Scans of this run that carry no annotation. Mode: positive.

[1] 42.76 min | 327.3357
+++ > 50 %: [98.9840]
++ 10–50 %: [233.0353 174.9923]
+ ≤ 10 %: [251.0457 229.9837 219.8412 177.1101 173.0405 164.9199 153.0692 151.9021 139.0193 109.1011 95.0852]

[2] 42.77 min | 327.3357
+++ > 50 %: [251.0056]
++ 10–50 %: [281.3072]
+ ≤ 10 %: [309.2521 285.1526 282.2653 268.0978 267.1679 264.2676 255.1407 239.1260 227.2400 221.1566 175.0116]

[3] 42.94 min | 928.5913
+++ > 50 %: [286.9895]
++ 10–50 %: [623.5012 287.9928]
+ ≤ 10 %: [510.2065 313.2729 305.0003 268.9791]

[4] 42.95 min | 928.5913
+++ > 50 %: [623.5197 286.8815]
+ ≤ 10 %: [883.6097 664.5543 663.5728 287.9291]

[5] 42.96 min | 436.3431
+++ > 50 %: [98.9839]
++ 10–50 %: [251.0466 149.0228]
+ ≤ 10 %: [380.4189 273.7955 264.0608 245.1157 212.9468 210.9486 187.1077 171.1487 154.1221 131.9838 117.0676]

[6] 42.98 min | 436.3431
+++ > 50 %: [391.2778]
++ 10–50 %: [418.4886 324.9327 322.9022]
+ ≤ 10 %: [419.3319 390.6537 323.9634 321.9630 211.0430 209.0953]

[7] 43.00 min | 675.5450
+++ > 50 %: [183.9873]
++ 10–50 %: [657.6032]
+ ≤ 10 %: [617.3994 524.1402]

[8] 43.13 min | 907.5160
+++ > 50 %: [283.0182]
++ 10–50 %: [647.4895 625.5082 285.0226 284.0216]
+ ≤ 10 %: [665.5000 646.4870 645.4832 624.5054 623.5027 265.0078 203.0521 95.0855]

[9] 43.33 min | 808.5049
+++ > 50 %: [623.5295]
++ 10–50 %: [667.4990 183.9845]
+ ≤ 10 %: [790.6211 710.5768 624.2087]

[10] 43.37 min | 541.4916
+++ > 50 %: [524.4152 523.4773 496.3194]
++ 10–50 %: [528.1161 505.4651 481.4405 478.1494 464.4639 439.1513 438.2162 436.9606 313.3064 309.1078 201.0749]

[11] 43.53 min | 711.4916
+++ > 50 %: [531.5970 530.5931 529.6445]
++ 10–50 %: [613.7208 575.5408 549.5427 548.6331 547.6183 528.8151 475.3480 265.2766 264.1711 263.1975 262.2423]

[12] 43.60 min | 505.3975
+++ > 50 %: [487.3114]
++ 10–50 %: [497.0296 488.2622 460.1960 447.4044 445.2369 443.1096 441.6507 323.0643 211.0013]
+ ≤ 10 %: [489.1918 420.9611 153.1106 125.9884]

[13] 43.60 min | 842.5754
+++ > 50 %: [184.0728]
++ 10–50 %: [218.0177]
+ ≤ 10 %: [514.2363 513.2336 510.2100 509.2025 219.0220 207.9980 124.9996 124.9371 104.1060]

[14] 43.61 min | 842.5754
+++ > 50 %: [824.6334 622.4303]
++ 10–50 %: [806.6545 799.1323 783.5929 662.4996 524.3636 184.0507]
+ ≤ 10 %: [744.6193 701.6283 657.6696 648.4038 486.1870 407.3058]

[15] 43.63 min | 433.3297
+++ > 50 %: [98.9840]
++ 10–50 %: [416.2884 350.2411 210.9495 208.0694 149.0229]
+ ≤ 10 %: [292.2988 208.9523 170.0959]

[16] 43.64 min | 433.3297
+++ > 50 %: [322.8894 320.8702]
++ 10–50 %: [416.3188 350.4097 319.0099 210.9895 209.0238]
+ ≤ 10 %: [417.3366 415.3935 321.7486 293.2856 289.2518 275.0586 208.0592]

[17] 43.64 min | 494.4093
+++ > 50 %: [149.0228]
++ 10–50 %: [447.9967 411.1536 311.2975 287.2761 238.9686 173.9268 150.0260 96.9480 95.0907]

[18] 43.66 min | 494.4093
+++ > 50 %: [476.5160 451.1289 422.4585]
++ 10–50 %: [475.4648 439.2508 395.3113 383.2298 365.2164]

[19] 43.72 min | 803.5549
+++ > 50 %: [786.5571 220.1187 219.1253]
++ 10–50 %: [785.8976 785.0598 730.4871 221.1221]
+ ≤ 10 %: [760.4634 729.2776 662.6462 562.2736 561.4093 560.5837 203.2050]

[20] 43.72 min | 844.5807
+++ > 50 %: [184.0728]
++ 10–50 %: [661.4753 408.2772 185.0777]
+ ≤ 10 %: [701.7947 634.1002 474.3194 277.3139 196.9854 195.0048 172.9212 146.9823]

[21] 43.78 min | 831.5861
+++ > 50 %: [207.9973]
++ 10–50 %: [646.4869 624.5048 220.1767 219.1732 120.9657]
+ ≤ 10 %: [672.5016 645.4777 283.0190 209.0014 164.0073 110.0210]

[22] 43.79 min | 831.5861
+++ > 50 %: [646.4792]
++ 10–50 %: [813.5505 744.5428 733.5607 645.8612 624.5944 207.8751]
+ ≤ 10 %: [743.5339 664.6302 283.0042]

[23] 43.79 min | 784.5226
+++ > 50 %: [184.0727]
++ 10–50 %: [686.4260 220.1763 219.1735]
+ ≤ 10 %: [761.2954 754.7606 681.0098 626.4690 437.3373 290.7859 260.1652 207.9969 204.1476 203.1420]

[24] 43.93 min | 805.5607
+++ > 50 %: [588.3398 370.1727]
++ 10–50 %: [241.1555 219.1738 152.0063]

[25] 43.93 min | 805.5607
+++ > 50 %: [588.3427 370.2223]
+ ≤ 10 %: [241.1264]

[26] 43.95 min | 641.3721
+++ > 50 %: [623.3920]
++ 10–50 %: [632.4291 624.4901 618.6644 596.5482 583.8416 578.6236 577.6658 553.4126 453.3397 365.3706 341.1760 299.2717 195.0620]

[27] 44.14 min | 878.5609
+++ > 50 %: [860.6595 791.5438 693.5431]
++ 10–50 %: [861.6431 780.6560 624.7089]
+ ≤ 10 %: [792.5830 787.5762 749.7469 722.5543 671.5074 623.5112 601.5858 254.9710]

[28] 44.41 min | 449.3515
+++ > 50 %: [309.1599 291.1306 290.1573 142.0989 141.1151]
++ 10–50 %: [449.3578 431.3754 417.8965 313.2738 308.2022 305.2275 289.2351 143.1395]
+ ≤ 10 %: [288.1295]

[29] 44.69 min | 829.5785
+++ > 50 %: [219.1736 184.0728]
++ 10–50 %: [185.0763]
+ ≤ 10 %: [644.8054 481.4416 447.3412 438.6697 431.3943 356.7488 296.2276 240.0021 202.9968 104.9772 94.1188]

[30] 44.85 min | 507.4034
+++ > 50 %: [489.3391]
++ 10–50 %: [488.4660 447.3400 443.3745 420.2896 377.3839 353.3461 265.1132]
+ ≤ 10 %: [465.3303 453.2771 435.4801 321.3966 277.2688 251.2404]

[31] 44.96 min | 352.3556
+++ > 50 %: [299.2717 278.9188]
++ 10–50 %: [127.1171]

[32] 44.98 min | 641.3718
+++ > 50 %: [341.3648]
++ 10–50 %: [623.4948 597.3952 575.6269 557.4363 439.3395 395.4033 301.3476 283.2057 217.0769 181.1748]
+ ≤ 10 %: [578.3384 521.5159 203.1504]

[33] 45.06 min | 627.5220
+++ > 50 %: [341.2854 340.2533 339.2657]
+ ≤ 10 %: [394.4037 341.9266 271.2768 270.2858 269.2775 265.3123 204.2009 203.1655]

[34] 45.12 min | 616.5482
+++ > 50 %: [599.2049 411.0324 364.3884]
++ 10–50 %: [489.4514 487.8248 389.3334]

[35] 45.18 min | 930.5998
+++ > 50 %: [625.5038]
++ 10–50 %: [286.9104]
+ ≤ 10 %: [885.6108 843.5042 842.5487 666.6331 288.0477]

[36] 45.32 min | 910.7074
+++ > 50 %: [725.5408 650.6149]
++ 10–50 %: [649.6529 648.5367 283.0371]
+ ≤ 10 %: [823.5876 667.7795 652.4788 651.7274 647.5421 628.5919 627.5007 626.6053 285.0729]

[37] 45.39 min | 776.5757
+++ > 50 %: [758.7640 184.0587]
++ 10–50 %: [650.4128 419.4058]
+ ≤ 10 %: [596.7780 541.5492 522.4437 496.4591 426.2966 413.1748 392.2530 389.3719 385.2419 280.1463]

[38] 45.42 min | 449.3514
+++ > 50 %: [291.1913 290.1801 141.1461]
++ 10–50 %: [431.4831 309.1610 289.2066 143.1521 142.1365 100.0911 99.1301]
+ ≤ 10 %: [432.4739 407.3033 308.2712 86.1103]

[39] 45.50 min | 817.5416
+++ > 50 %: [744.5220 219.1008]
++ 10–50 %: [799.6598 688.3524 632.4386 576.3112 526.3113]
+ ≤ 10 %: [774.8937 771.4900 686.2888 600.6886 518.9281 461.4414 203.1044]

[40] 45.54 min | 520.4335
+++ > 50 %: [501.4194 435.1188 298.1281]
++ 10–50 %: [502.8528]

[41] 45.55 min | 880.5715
+++ > 50 %: [183.9443]
++ 10–50 %: [695.5375 184.9422]
+ ≤ 10 %: [570.3798 569.6981 568.4679 552.4980 186.0089]

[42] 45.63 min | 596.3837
+++ > 50 %: [495.2645 439.2025]
++ 10–50 %: [551.3276]
+ ≤ 10 %: [383.1396]

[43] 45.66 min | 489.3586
+++ > 50 %: [472.3751 471.4111]
++ 10–50 %: [406.2733 350.3317]
+ ≤ 10 %: [473.3928 388.4039 351.3121 208.0772 206.0859]

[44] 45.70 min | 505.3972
+++ > 50 %: [460.4359]
++ 10–50 %: [487.4264]
+ ≤ 10 %: [488.3869 459.1067 447.1791 427.5022 414.2991 387.2138 386.4486 382.1820 343.4103 309.2587 278.2502 161.1263]

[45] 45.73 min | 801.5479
+++ > 50 %: [770.6561 621.4396 603.1812]
++ 10–50 %: [783.5397 778.5712 759.7228 739.7520 618.3502 503.3690 491.2026 463.2752 185.9702]

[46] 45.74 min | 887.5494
+++ > 50 %: [702.6921 627.6201 626.6431]
++ 10–50 %: [870.2974 869.6292 701.7281 700.6147 625.5245]
+ ≤ 10 %: [871.7368 831.5566 813.4298 722.6423 623.4702 344.3928]

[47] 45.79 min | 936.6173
+++ > 50 %: [918.6486 878.6447]
++ 10–50 %: [894.7765 880.3424 877.7721 851.6283 849.3683 826.8403 668.5317 663.5334 630.6038 623.7593 552.1313 472.2330]

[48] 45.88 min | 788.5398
+++ > 50 %: [788.5494 647.6637]
++ 10–50 %: [733.2775 708.7948 643.6155 633.7981 520.5198 448.1870 447.3153 184.0618]
+ ≤ 10 %: [719.1345 588.6266 536.5361 396.2783]

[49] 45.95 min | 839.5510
+++ > 50 %: [822.7083]
++ 10–50 %: [828.1934 821.6379 698.7112]
+ ≤ 10 %: [499.3162 184.1225]

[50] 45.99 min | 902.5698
+++ > 50 %: [843.5702]
++ 10–50 %: [902.5576 842.6432 815.4330 719.5100 717.4528 227.0518]
+ ≤ 10 %: [885.7863 884.5360 804.6224 726.5997 718.6207 602.6622 599.5704]

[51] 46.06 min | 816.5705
+++ > 50 %: [198.9518]
++ 10–50 %: [798.5464 797.7753 742.4987 731.3984 662.8395 640.4336 633.5389 616.7125 599.6528 509.4169 412.1842 376.7705]
+ ≤ 10 %: [774.1880]

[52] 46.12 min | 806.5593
+++ > 50 %: [183.9698]
++ 10–50 %: [788.6270 665.5732 184.9755]
+ ≤ 10 %: [798.0289 719.6344 621.4064 599.6361 588.4268 370.1866 341.3823 241.2023 186.0772]

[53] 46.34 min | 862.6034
+++ > 50 %: [677.6261]
++ 10–50 %: [844.6943 803.4363 777.5739 775.6141 764.5465 676.6222]
+ ≤ 10 %: [825.6420 819.5308 679.5740 678.5027 675.6200 655.5429 513.3212]

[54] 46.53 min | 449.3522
+++ > 50 %: [291.1441 290.1142]
++ 10–50 %: [431.4315 309.1878 308.2107 289.2029 142.0916 141.0565]
+ ≤ 10 %: [413.3363 403.9797 143.0493 100.1165 99.1146 85.0650]

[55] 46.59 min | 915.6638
+++ > 50 %: [469.4012]
++ 10–50 %: [897.6815 829.4766 828.4176 774.5490]
+ ≤ 10 %: [871.4778 857.5367 830.5018 770.6616 673.6321 633.4129 612.2515 610.5708 264.1381]

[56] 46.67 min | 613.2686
+++ > 50 %: [327.2315 269.2103]
++ 10–50 %: [604.4257 557.2365]
+ ≤ 10 %: [594.4008 474.5138 355.0643 343.0732 324.3724 142.9855]

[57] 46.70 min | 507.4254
+++ > 50 %: [462.3742]
++ 10–50 %: [489.4721 461.3154]
+ ≤ 10 %: [490.7450 488.5457 477.3766 447.2921 417.3964]

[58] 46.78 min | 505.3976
+++ > 50 %: [505.4018 487.5398 460.4268]
++ 10–50 %: [488.3429 473.2412 459.5040 386.2749 226.1516]
+ ≤ 10 %: [469.2087 403.2693 362.2025 315.0955 222.1240 171.2195]

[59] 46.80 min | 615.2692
+++ > 50 %: [598.1437]
++ 10–50 %: [342.0461 239.2131]
+ ≤ 10 %: [596.9568 570.3306 341.0042 339.9525 241.2628 240.1628]

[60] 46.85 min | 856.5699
+++ > 50 %: [671.5471 183.9898]
++ 10–50 %: [769.5212 758.6346 649.6296 207.9360 184.9995]
+ ≤ 10 %: [768.5493 689.5702 570.3492 569.3853 186.0023]

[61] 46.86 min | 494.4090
+++ > 50 %: [449.4487]
++ 10–50 %: [448.5452]
+ ≤ 10 %: [476.7246 440.4126 439.0978 438.1955 434.2182 423.4198 421.4137 291.2121 123.0857 118.9901]

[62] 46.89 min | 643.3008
+++ > 50 %: [634.8622 625.4792]
++ 10–50 %: [585.4554 580.5372 571.2800 569.4377 553.1924 488.5355 438.4565 425.1355 309.2207 305.0384 269.2294 132.9819]

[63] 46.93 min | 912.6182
+++ > 50 %: [727.6517]
++ 10–50 %: [894.6145 853.5421 836.8000 827.6278 825.5095 729.5146 726.7192 725.8309 623.6438 621.4846 616.4800 577.6510 287.0127]

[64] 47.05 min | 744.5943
+++ > 50 %: [561.5019]
++ 10–50 %: [685.5052 628.0460 569.1978 467.8248 370.0518 351.9437 321.3549 264.2663 207.8393 184.0723 162.0912 152.9796]

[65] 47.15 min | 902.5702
+++ > 50 %: [884.5834 815.5089 717.5360]
++ 10–50 %: [885.5154 868.0648 842.6157 805.9474 804.5715 794.6731 771.7172 729.7178 719.1180 666.3868 597.3519]

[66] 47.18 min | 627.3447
+++ > 50 %: [341.2599 340.3357 339.2314]
++ 10–50 %: [343.2954 342.3599]
+ ≤ 10 %: [584.8596 395.1709 345.3702 344.3954 277.2501 255.1716 203.0586 189.2404 177.0840]

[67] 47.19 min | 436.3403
+++ > 50 %: [391.3266]
++ 10–50 %: [324.8718]
+ ≤ 10 %: [400.3451 390.3279 376.4494 323.9494 268.2698 187.1412 184.9852 168.1360 151.1819]

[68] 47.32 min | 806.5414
+++ > 50 %: [183.9619]
++ 10–50 %: [788.5275 719.6313 665.6121 621.5270 599.6454 588.3645 185.0573]
+ ≤ 10 %: [789.7527 764.4846 763.6327 747.4661 708.5562 370.1933]

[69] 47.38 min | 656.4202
+++ > 50 %: [555.3013 499.2383]
++ 10–50 %: [611.3638]
+ ≤ 10 %: [443.1761]

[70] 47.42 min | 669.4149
+++ > 50 %: [613.5468]
++ 10–50 %: [661.0259 653.4044 651.8113 624.1722 614.4296 595.6976 535.2823]
+ ≤ 10 %: [369.2065]

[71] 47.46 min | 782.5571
+++ > 50 %: [183.9736]
++ 10–50 %: [185.9459 184.9869]
+ ≤ 10 %: [641.5155]

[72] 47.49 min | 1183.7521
+++ > 50 %: [1165.7572]
++ 10–50 %: [1064.6479 1050.0428 916.6543 859.4421 851.2672 763.6210 734.0442 677.7001 555.3396 425.2261]
+ ≤ 10 %: [461.5256 418.3704 387.1743]

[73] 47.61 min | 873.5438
+++ > 50 %: [265.2708 264.2677]
++ 10–50 %: [327.2888 184.0727]
+ ≤ 10 %: [827.5764 807.8885 537.6750 447.3108 282.2786 253.2717 252.2689 186.2080 185.1320 159.0710]

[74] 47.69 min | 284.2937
+++ > 50 %: [266.2260 248.1710]
++ 10–50 %: [267.1531 249.1508]
+ ≤ 10 %: [227.2569 213.1972 181.1653 178.1953 164.1965 156.1580 150.1371 143.0809 111.1319 88.1043]

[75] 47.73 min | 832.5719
+++ > 50 %: [183.9961]
++ 10–50 %: [647.5776 185.0953]
+ ≤ 10 %: [814.5049 789.5701 773.5254 745.5039 734.6097 625.6663 186.0198]

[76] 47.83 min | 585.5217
+++ > 50 %: [269.2120]
++ 10–50 %: [353.2582 299.3472 287.2482 281.2039 271.1751 203.1718 171.0395]
+ ≤ 10 %: [343.3550 263.3206 225.2071 213.1885 189.1000 187.0287]

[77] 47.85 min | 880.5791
+++ > 50 %: [793.4885 552.2719 183.9549]
++ 10–50 %: [695.6357 553.3098 487.2159]
+ ≤ 10 %: [862.4891 837.5125 821.5359 792.6404 735.5337 530.3725 488.3666 373.2712]

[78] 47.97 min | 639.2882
+++ > 50 %: [639.2890]
++ 10–50 %: [451.1295 450.1331]
+ ≤ 10 %: [449.1302 395.0662 394.0708 371.1619 197.0023 189.1631 148.1197 147.1165 101.0219 100.0295 99.0261]

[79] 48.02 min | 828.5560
+++ > 50 %: [769.4874]
++ 10–50 %: [810.7114 785.5703 768.5319 741.5236]
+ ≤ 10 %: [770.4388 765.7753 705.6033 687.7300 673.4816 645.6082 644.6986 578.5934 184.0789]

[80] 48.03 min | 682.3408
+++ > 50 %: [371.0453 119.0852]
++ 10–50 %: [637.3005 581.2398 558.4852 525.1754 120.0885]
+ ≤ 10 %: [604.0713 408.8684 392.3881 362.2828 263.2511 133.0643 125.1160]

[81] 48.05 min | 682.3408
+++ > 50 %: [652.1803 626.3884 603.6420 569.0339 562.4351 558.4555 544.5978 488.7693 425.3684]
++ 10–50 %: [610.6538 566.7204 501.5006 433.2032 380.2272]

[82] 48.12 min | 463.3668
+++ > 50 %: [446.3606 445.4462 351.2034 305.2061 291.1683 290.1363]
++ 10–50 %: [391.3727 304.2196 303.2589 289.0949 276.9335 156.1205 142.1293 141.0676]

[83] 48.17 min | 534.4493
+++ > 50 %: [534.4504]
++ 10–50 %: [516.4583 489.4519 267.1930]
+ ≤ 10 %: [525.4333 515.4752 499.5638 479.4173 475.1174 474.4398 463.4625 440.3885 432.9816 266.2865]

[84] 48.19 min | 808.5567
+++ > 50 %: [623.6030]
++ 10–50 %: [749.6406 721.5706 667.6829 184.0611]
+ ≤ 10 %: [765.4437 710.7284 675.5980 641.7245 638.4052 624.5796 576.8757 495.5830 208.0376]

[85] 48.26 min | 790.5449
+++ > 50 %: [710.7169 649.5056]
++ 10–50 %: [772.6658 549.0569 530.5623 526.6653 482.2932 450.2878 341.3057]
+ ≤ 10 %: [650.5526 628.8439 612.7584 524.3756 398.2255]

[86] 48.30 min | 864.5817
+++ > 50 %: [184.0832]
++ 10–50 %: [784.5948 679.6931 607.6256 504.0046 258.0595]
+ ≤ 10 %: [806.6503 805.6215 772.6027 766.7552 713.5299 681.5555 665.7395 632.5200]

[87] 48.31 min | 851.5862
+++ > 50 %: [102.0548]
++ 10–50 %: [732.5736 184.0730]
+ ≤ 10 %: [772.5670 588.5309 279.2682 142.9381 121.1011 116.9920 107.0853 104.9922 97.0646 95.0852 93.0697]

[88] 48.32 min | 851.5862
+++ > 50 %: [607.5364]
++ 10–50 %: [806.6129 732.6865 566.2383 385.2928 324.2193]
+ ≤ 10 %: [833.5573 805.7507 793.5203 772.6416 666.5117 496.2962 311.1623]

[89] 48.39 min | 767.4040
+++ > 50 %: [626.4981]
+ ≤ 10 %: [750.9362 709.3672 669.4449 643.4367 628.7172 608.5126 530.5052 467.2776 379.9960 342.2579 273.2583 268.2608 165.1786]

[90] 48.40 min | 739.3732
+++ > 50 %: [722.2894]
++ 10–50 %: [603.5760]
+ ≤ 10 %: [720.8555 598.5521 475.3836 457.3751 419.3489 401.3047 365.4030 321.2916 303.1852 265.2719 155.0121]

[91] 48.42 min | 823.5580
+++ > 50 %: [806.0836 532.6234]
++ 10–50 %: [780.5889 721.4192 651.1473 541.5096 427.4775 275.3053]

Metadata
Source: Mus musculus
Acquired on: LTQ Orbitrap Velos
Study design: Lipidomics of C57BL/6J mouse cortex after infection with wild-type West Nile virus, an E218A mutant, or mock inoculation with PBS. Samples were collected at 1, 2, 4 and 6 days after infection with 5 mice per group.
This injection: strain: C57BL/6J; method: LC-MS/MS lipidomics, positive mode, C18 150 mm; extract: MPLEx chloroform/methanol, lipid phase; treatment: West Nile virus E218A mutant; time: 2 days; material: brain cortex
Project: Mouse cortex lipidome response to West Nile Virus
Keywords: omics, lipidomics, WNV
Repository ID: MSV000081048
